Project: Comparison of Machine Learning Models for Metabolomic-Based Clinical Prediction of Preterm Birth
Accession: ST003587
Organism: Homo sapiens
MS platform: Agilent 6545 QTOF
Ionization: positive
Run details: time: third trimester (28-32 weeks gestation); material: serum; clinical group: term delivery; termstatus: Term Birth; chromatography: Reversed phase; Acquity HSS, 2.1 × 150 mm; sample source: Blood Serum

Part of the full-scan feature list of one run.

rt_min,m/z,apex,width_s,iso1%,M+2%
1.70,86.097,3.5e2,6,-,-
1.71,142.961,3.1e2,2,-,-
1.71,107.542,7.1e2,5,-,-
1.72,122.964,1.2e3,117,-,-
1.73,189.073,1.4e3,11,-,-
1.73,184.058,1.3e3,7,-,-
1.73,155.068,1.2e3,5,-,-
1.73,210.988,3.2e2,3,-,-
1.74,223.105,1.0e3,8,-,-
1.74,181.988,3.0e2,6,-,-
1.74,245.098,7.8e2,11,-,-
1.74,167.079,3.7e2,5,-,-
1.75,189.007,1.2e3,5,-,-
1.75,255.083,8.0e2,5,-,-
1.75,196.095,3.4e2,3,-,-
1.76,124.991,1.2e3,4,-,-
1.76,170.079,5.1e2,10,-,-
1.76,278.974,3.6e2,6,-,-
1.76,169.058,5.8e2,4,-,-
1.76,184.028,5.1e2,3,-,-
1.76,166.018,3.6e2,3,-,-
1.77,210.074,6.5e2,4,-,-
1.77,97.991,3.7e2,3,-,-
1.78,239.077,4.4e2,8,-,-
1.78,103.955,4.1e2,32,-,-
1.78,87.925,3.4e2,10,-,-
1.79,154.085,4.8e2,4,-,-
1.80,235.035,1.3e3,4,-,-
1.81,231.084,1.8e3,7,-,-
1.81,168.063,8.8e2,6,-,-
1.82,203.053,3.1e2,5,-,-
1.83,275.109,6.7e2,8,-,-
1.83,273.094,4.9e2,15,-,-
1.84,90.091,9.1e2,11,-,-
1.84,144.983,7.0e2,38,-,-
1.84,184.094,4.5e2,5,-,-
1.84,194.117,3.8e2,2,-,-
1.85,157.047,3.9e2,3,-,-
1.86,137.998,1.6e3,4,-,-
1.87,67.996,3.4e2,5,-,-
1.88,245.063,3.2e2,3,-,-
1.88,167.013,5.6e2,33,-,-
1.89,146.980,5.0e2,25,-,-
1.89,149.038,4.8e2,5,-,-
1.89,204.123,1.7e3,5,-,-
1.89,172.133,1.6e3,6,-,-
1.89,184.058,1.0e3,4,-,-
1.89,181.058,5.3e2,4,-,-
1.89,142.961,3.8e2,14,-,-
1.90,229.067,3.1e2,2,-,-
1.91,190.143,3.8e2,4,-,-
1.91,151.036,3.2e2,4,-,-
1.92,182.079,6.6e2,8,-,-
1.92,242.063,5.3e2,4,-,-
1.92,100.076,9.7e2,11,-,-
1.93,231.017,7.0e2,5,-,-
1.93,185.012,4.6e2,2,-,-
1.93,99.034,4.2e2,9,-,-
1.93,277.058,4.2e2,3,-,-
1.93,162.091,3.2e2,3,-,-
1.93,124.544,3.0e2,2,-,-
1.93,113.523,1.5e3,5,-,-
1.93,139.033,9.3e2,5,-,-
1.93,167.003,7.5e2,3,-,-
1.93,93.010,5.0e2,5,-,-
1.93,122.097,4.6e2,11,-,-
1.93,217.038,4.1e2,3,-,-
1.93,211.094,3.2e2,4,-,-
1.94,124.991,7.2e2,4,-,-
1.95,147.002,1.4e3,4,-,-
1.95,189.013,1.1e3,5,-,-
1.95,139.007,3.9e2,3,-,-
1.95,154.047,1.5e3,6,-,-
1.96,183.063,1.0e3,4,-,-
1.96,289.125,7.5e2,10,-,-
1.97,184.094,4.0e2,5,-,-
1.97,88.510,5.6e2,103,-,-
1.98,87.925,3.2e2,8,-,-
1.98,262.128,3.1e2,3,-,-
1.98,201.073,8.5e2,6,-,-
1.99,234.133,8.1e2,17,-,-
1.99,153.052,3.5e2,2,-,-
2.00,221.039,3.1e2,4,-,-
2.00,159.065,5.0e2,6,-,-
2.00,83.086,3.2e2,2,-,-
2.01,244.994,3.0e2,2,-,-
2.02,146.980,3.6e2,8,-,-
2.03,139.963,3.8e2,27,-,-
2.04,215.089,7.9e2,15,-,-
2.04,184.057,3.7e2,5,-,-
2.04,190.105,1.1e3,7,-,-
2.04,180.063,3.5e2,4,-,-
2.04,191.972,3.0e2,4,-,-
2.05,152.070,1.5e3,6,-,-
2.05,130.966,4.0e2,25,-,-
2.05,162.091,3.7e2,5,-,-
2.06,350.083,1.3e3,6,-,-
2.06,183.528,5.0e2,5,-,-
2.07,198.074,8.0e2,7,-,-
2.08,69.495,4.1e2,22,-,-
2.08,214.918,4.0e2,19,-,-
2.08,244.994,3.9e2,5,-,-
2.09,130.008,3.2e2,11,-,-
2.09,173.031,3.5e2,6,-,-
2.10,210.112,8.4e2,8,-,-
2.10,90.976,5.9e2,71,-,-
2.10,140.951,4.1e2,32,-,-
2.10,166.047,4.1e2,12,-,-
2.10,187.094,5.5e2,6,-,-
2.11,90.008,8.0e2,103,-,-
2.11,227.052,1.2e3,6,-,-
2.13,275.109,1.7e3,8,-,-
2.13,168.063,1.6e3,5,-,-
2.14,198.989,3.6e2,5,-,-
2.14,191.079,1.1e3,5,-,-
2.14,259.078,1.1e3,7,-,-
2.15,101.060,4.0e2,4,-,-
2.15,100.076,3.7e2,5,-,-
2.15,94.505,3.7e2,6,-,-
2.15,163.034,3.6e2,3,-,-
2.15,188.000,3.3e2,12,-,-
2.16,142.961,3.7e2,8,-,-
2.16,123.092,3.4e2,13,-,-
2.17,132.053,3.2e2,3,-,-
2.17,146.980,3.1e2,3,-,-
2.18,67.996,3.0e2,8,-,-
2.18,201.074,4.0e2,7,-,-
2.19,240.084,9.9e2,5,-,-
2.20,334.173,4.8e2,6,-,-
2.20,201.007,4.6e2,3,-,-
2.20,91.007,3.3e2,5,-,-
2.20,215.052,3.1e2,3,-,-
2.20,305.084,4.3e2,8,-,-
2.21,247.049,1.1e3,5,-,-
2.21,212.000,6.9e2,4,-,-
2.21,299.047,4.9e2,2,-,-
2.21,277.065,4.9e2,3,-,-
2.21,204.123,4.7e2,6,-,-
2.21,124.028,1.5e3,4,-,-
2.21,196.028,3.8e2,3,-,-
2.21,306.149,3.4e2,4,-,-
2.21,247.128,3.4e2,4,-,-
2.22,98.518,1.5e3,4,-,-
2.22,136.028,4.5e2,3,-,-
2.22,169.047,3.4e2,5,-,-
2.23,183.063,4.9e2,18,-,-
2.24,237.120,3.2e2,3,-,-
2.25,242.099,8.6e2,6,-,-
2.25,173.030,3.4e2,2,-,-
2.25,100.076,7.2e2,6,-,-
2.26,180.064,8.5e2,4,-,-
2.26,167.013,6.8e2,106,-,-
2.26,214.077,3.1e2,3,-,-
2.27,158.082,4.9e2,5,-,-
2.27,140.951,4.2e2,14,-,-
2.30,237.110,3.5e2,2,-,-
2.30,194.117,3.6e2,12,-,-
2.31,145.035,7.8e2,156,-,-
2.31,178.011,3.3e2,3,-,-
2.32,155.068,4.0e2,4,-,-
2.32,91.007,3.2e2,6,-,-
2.32,228.084,7.4e2,8,-,-
2.32,146.980,3.0e2,4,-,-
2.33,156.063,3.1e2,2,-,-
2.34,106.004,6.1e2,117,-,-
2.34,138.091,1.6e3,7,-,-
2.34,147.031,1.4e3,198,-,-
2.34,149.021,1.3e3,4,-,-
2.34,130.007,3.7e2,9,-,-
2.34,67.996,3.0e2,9,-,-
2.35,158.003,1.7e3,156,-,-
2.35,229.104,5.9e2,10,-,-
2.36,211.094,4.8e2,5,-,-
2.36,130.966,3.9e2,6,-,-
2.38,104.008,9.2e2,121,-,-
2.39,202.144,7.6e2,6,-,-
2.40,112.955,3.4e2,3,-,-
2.40,184.002,3.1e2,11,-,-
2.41,215.089,8.0e2,8,-,-
2.41,243.083,8.5e2,12,-,-
2.42,234.133,1.8e3,8,-,-
2.42,130.086,1.4e3,5,-,-
2.42,111.092,7.2e2,5,-,-
2.42,136.076,3.5e2,4,-,-
2.43,225.123,5.5e2,6,-,-
2.43,91.006,3.3e2,3,-,-
2.43,192.065,4.8e2,4,-,-
2.44,163.034,9.7e2,4,-,-
2.44,201.074,3.1e2,7,-,-
2.45,130.966,3.3e2,2,-,-
2.45,126.055,4.5e2,5,-,-
2.45,123.092,3.3e2,6,-,-
2.47,112.955,3.4e2,4,-,-
2.48,181.058,3.8e2,4,-,-
2.48,123.061,3.5e2,3,-,-
2.48,118.065,3.2e2,5,-,-
2.50,323.157,9.4e2,5,-,-
2.50,215.052,6.2e2,8,-,-
2.50,175.107,5.6e2,6,-,-
2.50,210.050,1.5e3,4,-,-
2.50,167.068,1.4e3,5,-,-
2.50,188.068,1.2e3,5,-,-
2.50,91.055,1.1e3,5,-,-
2.50,93.070,7.3e2,5,-,-
2.50,250.038,6.8e2,6,-,-
2.50,102.047,5.0e2,6,-,-
2.50,191.079,4.0e2,3,-,-
2.50,105.044,3.2e2,3,-,-
2.50,139.963,3.2e2,3,-,-
2.51,119.073,4.1e2,4,-,-
2.51,296.080,3.0e2,1,-,-
2.51,77.039,1.1e3,5,-,-
2.51,105.069,6.6e2,5,-,-
2.51,328.138,4.8e2,22,-,-
2.51,233.098,3.1e2,7,-,-
2.52,273.094,3.7e2,4,-,-
2.52,267.028,3.3e2,4,-,-
2.53,275.109,1.2e3,7,-,-
2.53,69.495,3.7e2,7,-,-
2.54,130.966,3.0e2,2,-,-
2.55,161.019,5.0e2,11,-,-
2.55,185.078,1.3e3,9,-,-
2.58,118.046,5.5e2,6,-,-
2.58,97.991,3.4e2,3,-,-
2.59,228.091,3.7e2,15,-,-
2.60,92.536,1.2e3,5,-,-
2.60,87.081,7.4e2,5,-,-
2.60,206.033,3.4e2,3,-,-
2.61,87.925,3.2e2,5,-,-
2.61,159.065,5.9e2,5,-,-
2.61,261.059,3.3e2,5,-,-
2.62,240.101,4.8e2,5,-,-
2.62,130.008,3.1e2,2,-,-
2.63,211.058,4.3e2,9,-,-
2.63,90.029,6.7e2,5,-,-
2.63,184.028,5.4e2,6,-,-
2.64,177.949,3.2e2,20,-,-
2.64,158.118,1.4e3,5,-,-
2.66,203.053,1.4e3,5,-,-
2.66,130.967,4.4e2,2,-,-
2.66,173.080,8.1e2,6,-,-
2.66,204.123,7.7e2,5,-,-
2.66,164.920,4.9e2,56,-,-
2.66,303.104,3.4e2,4,-,-
2.66,142.939,3.1e2,8,-,-
2.67,137.019,3.6e2,7,-,-
2.68,125.071,1.8e3,5,-,-
2.68,285.177,7.5e2,4,-,-
2.68,114.092,6.3e2,9,-,-
2.68,90.091,1.2e3,8,-,-
2.68,173.031,3.0e2,4,-,-
2.69,184.003,3.0e2,2,-,-
2.71,231.084,4.8e2,12,-,-
2.71,130.966,3.9e2,6,-,-
2.71,187.094,4.8e2,7,-,-
2.72,186.074,4.2e2,3,-,-
2.73,91.007,3.6e2,19,-,-
2.73,180.102,5.2e2,4,-,-
2.73,144.983,4.6e2,30,-,-
2.74,261.121,4.2e2,13,-,-
2.74,319.098,4.1e2,6,-,-
2.75,69.495,3.1e2,12,-,-
2.76,181.095,7.7e2,15,-,-
2.76,205.045,1.2e3,5,-,-
2.76,334.172,6.1e2,4,-,-
2.77,224.127,9.7e2,6,-,-
2.78,120.531,4.9e2,4,-,-
2.78,125.060,4.4e2,3,-,-
2.78,195.063,3.5e2,3,-,-
2.79,321.141,7.9e2,6,-,-
2.79,299.158,4.9e2,4,-,-
2.79,164.068,4.8e2,6,-,-
2.79,160.958,4.8e2,124,-,-
2.79,226.104,3.5e2,2,-,-
2.79,320.156,6.7e2,5,-,-
2.79,137.019,3.5e2,6,-,-
2.80,81.521,1.6e3,200,-,-
2.80,185.078,1.1e3,7,-,-
2.80,216.122,4.1e2,3,-,-
2.81,110.009,6.3e2,165,-,-
2.81,218.174,4.4e2,4,-,-
2.81,173.030,3.8e2,3,-,-
2.82,184.040,6.5e2,4,-,-
2.82,185.042,5.4e2,7,-,-
2.82,194.079,3.6e2,4,-,-
2.82,142.939,3.3e2,4,-,-
2.82,240.084,4.3e2,4,-,-
2.83,154.047,5.4e2,5,-,-
2.84,229.069,1.4e3,5,-,-
2.84,207.088,7.3e2,4,-,-
2.84,122.097,4.2e2,33,-,-
2.85,233.098,3.8e2,10,-,-
2.85,116.976,3.0e2,4,-,-
2.85,208.094,3.1e2,3,-,-
2.86,197.079,9.9e2,4,-,-
2.86,182.079,5.8e2,6,-,-
2.86,224.090,4.2e2,7,-,-
2.87,171.063,1.4e3,4,-,-
2.87,201.074,1.7e3,4,-,-
2.87,215.089,1.0e3,4,-,-
2.87,130.007,3.1e2,12,-,-
2.88,319.138,4.1e2,3,-,-
2.88,228.084,3.8e2,3,-,-
2.88,226.105,3.4e2,3,-,-
2.88,167.068,1.8e3,4,-,-
2.88,140.951,3.8e2,3,-,-
2.88,130.966,3.2e2,7,-,-
2.89,289.125,4.4e2,5,-,-
2.89,123.092,8.4e2,20,-,-
2.89,200.071,6.8e2,4,-,-
2.89,212.128,3.1e2,2,-,-
2.90,61.008,1.7e3,195,-,-
2.90,302.146,4.6e2,2,-,-
2.90,198.074,4.0e2,6,-,-
2.91,170.079,4.3e2,8,-,-
2.92,199.058,3.4e2,2,-,-
2.92,243.083,9.6e2,6,-,-
2.92,173.030,3.6e2,7,-,-
2.93,184.170,1.3e3,4,-,-
2.93,102.092,4.0e2,3,-,-
2.94,296.064,3.6e2,2,-,-
2.95,219.054,8.7e2,3,-,-
2.95,164.069,6.8e2,5,-,-
2.95,233.075,4.0e2,2,-,-
2.95,156.102,3.5e2,3,-,-
2.97,116.070,7.2e2,4,-,-
2.97,273.094,6.7e2,5,-,-
2.97,255.084,6.2e2,5,-,-
2.97,138.052,1.1e3,5,-,-
2.97,181.047,8.5e2,4,-,-
2.97,242.099,4.8e2,8,-,-
2.97,220.116,3.3e2,3,-,-
2.98,437.311,4.5e2,4,-,-
2.98,206.139,8.5e2,4,-,-
2.98,180.063,7.6e2,9,-,-
2.98,178.122,6.6e2,20,-,-
3.00,231.084,1.1e3,4,-,-
3.00,212.090,3.6e2,5,-,-
3.00,223.057,5.6e2,4,-,-
3.00,195.062,4.7e2,7,-,-
3.00,203.089,4.4e2,21,-,-
3.01,249.159,6.7e2,5,-,-
3.01,121.521,3.2e2,2,-,-
3.01,249.064,3.1e2,3,-,-
3.02,289.125,5.3e2,7,-,-
3.03,232.154,1.3e3,3,-,-
3.03,173.078,5.7e2,6,-,-
3.04,257.149,4.9e2,3,-,-
3.04,100.111,3.3e2,4,-,-
3.04,130.007,3.2e2,8,-,-
3.04,91.007,3.1e2,7,-,-
3.05,170.081,7.5e2,3,-,-
3.05,238.107,6.3e2,4,-,-
3.06,257.099,9.7e2,6,-,-
3.06,170.117,4.9e2,4,-,-
3.06,173.030,3.3e2,2,-,-
3.06,192.064,3.1e2,3,-,-
3.06,241.104,3.1e2,5,-,-
3.06,431.225,1.1e3,3,-,-
3.06,183.073,7.2e2,3,-,-
3.07,171.099,1.8e3,3,-,-
3.07,201.073,1.6e3,6,-,-
3.07,151.038,4.0e2,4,-,-
3.07,130.527,3.3e2,2,-,-
3.08,185.078,1.6e3,3,-,-
3.08,190.047,4.7e2,2,-,-
3.08,212.091,3.1e2,6,-,-
3.09,144.102,5.2e2,5,-,-
3.09,239.089,4.2e2,5,-,-
3.09,229.069,1.5e3,6,-,-
3.10,169.097,4.5e2,2,-,-
3.10,184.095,5.3e2,9,-,-
3.10,194.117,4.9e2,39,-,-
3.11,201.109,7.3e2,5,-,-
3.12,184.003,3.8e2,23,-,-
3.13,182.079,7.5e2,12,-,-
3.13,251.055,5.2e2,3,-,-
3.13,165.053,4.4e2,4,-,-
3.13,194.079,7.0e2,5,-,-
3.13,170.081,3.6e2,2,-,-
3.14,172.133,1.1e3,3,-,-
3.14,107.542,5.8e2,6,-,-
3.15,224.128,1.2e3,4,-,-
3.15,87.028,6.2e2,5,-,-
3.15,91.007,3.5e2,6,-,-
3.15,183.063,1.2e3,4,-,-
3.16,224.089,1.0e3,6,-,-
3.16,204.159,4.9e2,3,-,-
3.16,69.495,3.4e2,2,-,-
3.16,225.124,3.0e2,3,-,-
3.17,227.139,1.4e3,4,-,-
3.17,277.124,3.3e2,5,-,-
3.18,168.100,6.6e2,4,-,-
3.18,242.100,5.0e2,6,-,-
3.19,287.109,1.4e3,4,-,-
3.19,195.110,1.1e3,4,-,-
3.19,193.084,5.1e2,5,-,-
3.19,258.205,4.0e2,2,-,-
3.19,144.982,3.4e2,3,-,-
3.20,146.118,7.9e2,3,-,-
